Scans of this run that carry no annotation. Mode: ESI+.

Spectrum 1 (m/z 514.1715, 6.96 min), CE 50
[194.050,39]|[193.111,29]|[98.110,29]|[88.045,28]|[72.080,43]|[70.065,100].

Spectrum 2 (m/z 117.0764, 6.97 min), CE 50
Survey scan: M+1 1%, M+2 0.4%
[117.074,28]|[71.068,100]|[70.065,28].

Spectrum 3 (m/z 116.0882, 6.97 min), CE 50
[70.065,100].

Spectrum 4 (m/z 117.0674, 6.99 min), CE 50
[71.068,100]|[70.065,30].

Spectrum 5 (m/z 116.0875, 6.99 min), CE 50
[70.065,100].

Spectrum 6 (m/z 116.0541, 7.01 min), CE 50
[70.065,100].

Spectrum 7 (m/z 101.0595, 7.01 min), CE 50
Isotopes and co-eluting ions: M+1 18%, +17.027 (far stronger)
[101.060,23]|[83.049,9]|[59.049,26]|[55.054,100]|[43.018,4].

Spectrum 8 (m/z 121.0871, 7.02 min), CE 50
[121.086,21]|[104.058,5]|[74.078,100].

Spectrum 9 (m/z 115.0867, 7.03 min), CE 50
[70.065,100].

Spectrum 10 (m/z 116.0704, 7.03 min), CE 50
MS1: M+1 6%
[116.070,24]|[70.065,100].

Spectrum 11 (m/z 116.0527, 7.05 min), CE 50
[70.065,100].

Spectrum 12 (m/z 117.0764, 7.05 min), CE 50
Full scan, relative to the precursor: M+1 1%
[117.074,25]|[71.068,100]|[70.065,28].

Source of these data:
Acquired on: Thermo Orbitrap Exploris 240
Sample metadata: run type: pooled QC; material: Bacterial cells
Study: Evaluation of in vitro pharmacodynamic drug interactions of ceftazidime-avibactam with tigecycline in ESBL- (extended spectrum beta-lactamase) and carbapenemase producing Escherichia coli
